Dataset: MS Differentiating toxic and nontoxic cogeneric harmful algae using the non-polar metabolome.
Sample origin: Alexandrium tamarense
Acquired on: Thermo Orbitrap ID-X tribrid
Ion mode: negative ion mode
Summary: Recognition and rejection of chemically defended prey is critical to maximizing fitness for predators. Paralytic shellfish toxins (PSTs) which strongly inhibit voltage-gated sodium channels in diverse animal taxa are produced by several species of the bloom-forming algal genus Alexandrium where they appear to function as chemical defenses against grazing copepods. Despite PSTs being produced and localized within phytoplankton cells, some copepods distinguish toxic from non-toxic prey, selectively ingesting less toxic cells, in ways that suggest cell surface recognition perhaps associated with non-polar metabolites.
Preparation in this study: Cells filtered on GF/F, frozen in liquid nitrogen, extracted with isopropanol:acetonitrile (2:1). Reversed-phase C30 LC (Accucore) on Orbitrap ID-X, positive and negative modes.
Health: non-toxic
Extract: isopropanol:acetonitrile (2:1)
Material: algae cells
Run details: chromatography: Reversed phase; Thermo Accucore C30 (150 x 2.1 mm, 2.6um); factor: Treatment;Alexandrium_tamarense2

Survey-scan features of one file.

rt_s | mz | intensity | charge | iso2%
202 | 656.417 | 1.0e5 | - | -
203 | 643.479 | 3.6e5 | 1 | -
203 | 693.495 | 3.1e5 | 1 | -
203 | 981.580 | 2.8e5 | 1 | -
203 | 625.422 | 2.1e5 | 1 | -
203 | 855.488 | 1.7e5 | 1 | -
203 | 373.010 | 1.5e5 | - | -
203 | 755.487 | 1.3e5 | 1 | -
203 | 984.839 | 5.4e5 | 1 | 20
203 | 817.511 | 3.5e5 | - | -
203 | 835.569 | 2.2e5 | - | -
203 | 1095.633 | 1.7e5 | 1 | -
203 | 621.546 | 1.4e5 | - | -
203 | 858.574 | 1.3e5 | 1 | -
203 | 931.552 | 1.2e5 | 1 | -
203 | 676.479 | 1.2e5 | - | -
203 | 204.989 | 1.1e5 | - | -
204 | 652.479 | 5.1e5 | 1 | -
204 | 827.786 | 4.7e5 | 1 | 32
204 | 159.975 | 3.2e5 | - | -
204 | 725.500 | 2.7e5 | 1 | -
204 | 692.482 | 2.2e5 | - | -
204 | 509.395 | 2.0e5 | 1 | -
204 | 676.448 | 1.9e5 | 1 | 55
204 | 1183.909 | 1.5e5 | 1 | -
204 | 308.998 | 1.1e5 | - | -
204 | 194.989 | 1.0e5 | - | -
204 | 686.477 | 5.9e5 | 1 | 30
204 | 842.579 | 3.9e5 | 1 | -
204 | 458.397 | 3.3e5 | 1 | -
204 | 791.543 | 2.9e5 | 1 | -
204 | 689.463 | 2.6e5 | 1 | -
204 | 623.435 | 2.4e5 | 1 | -
204 | 871.519 | 1.8e5 | - | -
204 | 259.002 | 1.4e5 | - | -
204 | 800.454 | 1.3e5 | - | -
204 | 156.981 | 1.3e5 | - | -
204 | 1006.578 | 1.3e5 | - | -
204 | 847.569 | 1.2e5 | - | -
204 | 715.479 | 1.2e5 | - | -
204 | 687.469 | 1.1e5 | - | -
205 | 861.585 | 5.8e5 | 1 | -
205 | 949.535 | 4.7e5 | 1 | 23
205 | 773.500 | 4.6e5 | 1 | 16
205 | 565.520 | 2.7e5 | 1 | -
205 | 293.176 | 1.7e5 | - | -
205 | 595.530 | 1.6e5 | 1 | -
205 | 609.473 | 1.6e5 | - | -
205 | 792.563 | 1.4e5 | - | -
205 | 806.562 | 1.3e5 | - | -
205 | 405.017 | 1.1e5 | - | -
205 | 830.510 | 1.0e5 | - | -
205 | 368.999 | 1.0e5 | - | -
205 | 878.600 | 4.5e5 | 1 | -
205 | 1010.854 | 4.3e5 | 1 | 22
205 | 683.420 | 3.3e5 | 1 | -
205 | 533.389 | 1.7e5 | - | -
205 | 634.424 | 1.4e5 | - | -
205 | 747.483 | 1.1e5 | - | -
206 | 664.516 | 3.8e5 | 1 | -
206 | 680.430 | 3.6e5 | 1 | 25
206 | 744.482 | 3.5e5 | 1 | -
206 | 602.446 | 3.5e5 | 1 | -
206 | 933.502 | 2.9e5 | 1 | -
206 | 627.484 | 2.4e5 | 1 | -
206 | 675.484 | 2.1e5 | - | -
206 | 836.011 | 1.1e5 | - | -
206 | 677.500 | 1.1e5 | - | -
207 | 818.579 | 6.0e5 | 1 | 15
207 | 743.487 | 4.4e5 | 1 | -
207 | 813.516 | 3.5e5 | 1 | -
207 | 769.562 | 2.1e5 | 1 | -
207 | 579.535 | 2.0e5 | 1 | -
207 | 197.808 | 1.8e5 | - | -
207 | 822.537 | 1.5e5 | - | -
207 | 888.570 | 1.2e5 | 1 | -
207 | 509.495 | 1.2e5 | - | -
207 | 170.833 | 1.1e5 | - | -
207 | 672.488 | 1.1e5 | - | -
207 | 593.478 | 1.1e5 | - | -
207 | 583.413 | 1.1e5 | - | -
207 | 869.542 | 4.7e5 | 1 | -
207 | 697.449 | 2.7e5 | 1 | -
207 | 868.594 | 2.7e5 | 1 | -
207 | 792.527 | 2.6e5 | 1 | -
207 | 1015.530 | 1.4e5 | 1 | -
207 | 1079.287 | 1.3e5 | - | -
207 | 609.546 | 1.2e5 | - | -
207 | 493.427 | 1.1e5 | - | -
207 | 195.811 | 1.1e5 | - | -
208 | 1632.006 | 5.5e5 | 1 | 59
208 | 807.538 | 2.7e5 | - | -
208 | 577.520 | 2.6e5 | 1 | -
208 | 1618.055 | 2.4e5 | 1 | 59
208 | 686.500 | 2.1e5 | 1 | -
208 | 1614.027 | 1.9e5 | 1 | -
208 | 771.483 | 1.4e5 | 1 | -
208 | 677.442 | 1.4e5 | - | -
208 | 1161.892 | 1.1e5 | - | -
209 | 774.516 | 1.5e5 | 1 | -
209 | 813.481 | 3.3e5 | 1 | -
209 | 640.461 | 2.7e5 | - | -
209 | 763.468 | 1.8e5 | 1 | -
209 | 1003.564 | 1.5e5 | - | -
209 | 805.503 | 1.3e5 | 1 | -
210 | 730.475 | 5.7e5 | 1 | -
210 | 173.435 | 3.1e5 | - | -
210 | 1145.683 | 2.9e5 | 1 | -
210 | 1553.956 | 2.8e5 | 1 | -
210 | 865.409 | 2.0e5 | 1 | -
210 | 759.491 | 1.8e5 | - | -
210 | 1632.071 | 1.7e5 | 1 | -
210 | 771.546 | 1.7e5 | - | -
210 | 869.557 | 1.6e5 | - | -
210 | 650.500 | 1.4e5 | - | -
210 | 863.451 | 1.3e5 | - | -
210 | 1466.973 | 1.1e5 | - | -
210 | 628.461 | 2.9e5 | - | -
210 | 1600.045 | 1.4e5 | 1 | -
210 | 809.490 | 1.4e5 | - | -
210 | 173.436 | 1.4e5 | - | -
210 | 225.008 | 1.2e5 | - | -
211 | 673.468 | 1.7e5 | - | -
211 | 231.932 | 1.7e5 | - | -
211 | 721.450 | 1.5e5 | 1 | -
211 | 763.501 | 1.5e5 | - | -
211 | 641.465 | 1.4e5 | - | -
211 | 1514.999 | 1.1e5 | - | -
211 | 1540.012 | 1.1e5 | 1 | -
212 | 705.471 | 6.5e5 | 1 | -
212 | 1366.976 | 5.2e5 | 1 | 38
212 | 999.498 | 4.9e5 | 1 | 27
212 | 849.585 | 3.7e5 | 1 | -
212 | 1386.981 | 3.5e5 | 1 | 37
212 | 1557.989 | 2.0e5 | 1 | -
212 | 809.509 | 1.9e5 | 1 | -
212 | 1237.778 | 1.6e5 | - | -
212 | 1551.065 | 1.5e5 | 1 | -
212 | 1595.092 | 1.1e5 | 1 | -
212 | 794.505 | 5.2e5 | - | -
212 | 877.580 | 3.9e5 | 1 | -
212 | 744.514 | 3.9e5 | - | -
212 | 891.530 | 1.6e5 | - | -
212 | 629.465 | 1.5e5 | - | -
213 | 780.472 | 1.2e5 | - | -
213 | 656.466 | 1.1e5 | - | -
213 | 734.483 | 3.5e5 | 1 | -
213 | 1625.102 | 3.1e5 | 1 | 76
213 | 620.489 | 2.4e5 | 1 | -
213 | 794.543 | 2.3e5 | 1 | -
213 | 1495.059 | 2.0e5 | 1 | -
213 | 839.532 | 1.3e5 | 1 | -
213 | 1506.108 | 1.2e5 | 1 | -
214 | 869.542 | 5.2e5 | - | -
214 | 972.603 | 2.8e5 | - | -
214 | 639.438 | 1.4e5 | - | -
214 | 1003.564 | 1.4e5 | - | -
214 | 871.549 | 1.1e5 | - | -
214 | 625.422 | 1.1e5 | - | -
214 | 1981.267 | 1.0e5 | 1 | 73
214 | 1764.234 | 2.9e5 | 1 | 63
214 | 894.588 | 2.3e5 | 1 | -
214 | 1651.118 | 1.1e5 | 1 | -
215 | 842.561 | 2.3e5 | 1 | 28
215 | 764.545 | 1.4e5 | 1 | -
215 | 1634.191 | 5.0e5 | 1 | 54
215 | 951.235 | 3.9e5 | 1 | 52
215 | 1504.150 | 2.1e5 | 1 | 56
215 | 973.607 | 1.8e5 | 1 | -
216 | 984.599 | 2.6e5 | - | -
216 | 1595.156 | 1.4e5 | 1 | 55
216 | 1678.197 | 1.0e5 | 1 | -
216 | 1725.198 | 1.7e5 | 1 | 57
216 | 766.524 | 1.5e5 | 1 | -
218 | 734.483 | 1.4e5 | - | -
218 | 804.584 | 5.0e5 | 1 | -
218 | 837.498 | 3.3e5 | 1 | -
218 | 905.544 | 2.1e5 | 1 | -
218 | 669.495 | 2.1e5 | 1 | -
218 | 660.461 | 1.9e5 | - | -
218 | 521.495 | 1.9e5 | 1 | -
218 | 653.442 | 1.8e5 | 1 | -
218 | 794.498 | 1.4e5 | - | -
219 | 727.516 | 5.0e5 | 1 | 17
219 | 697.449 | 2.6e5 | 1 | -
219 | 792.540 | 2.0e5 | - | -
219 | 759.483 | 1.5e5 | 1 | -
219 | 725.500 | 1.3e5 | - | -
219 | 494.340 | 1.2e5 | - | -
219 | 949.534 | 1.2e5 | 1 | -
219 | 659.445 | 1.1e5 | - | -
219 | 1732.167 | 1.1e5 | 1 | -
219 | 551.506 | 3.6e5 | 1 | -
219 | 507.479 | 3.1e5 | - | -
219 | 633.429 | 2.5e5 | 1 | 35
219 | 433.263 | 2.4e5 | - | -
219 | 789.530 | 2.3e5 | 1 | -
219 | 696.542 | 1.9e5 | 1 | -
219 | 719.511 | 1.7e5 | 1 | -
219 | 653.500 | 1.5e5 | 1 | -
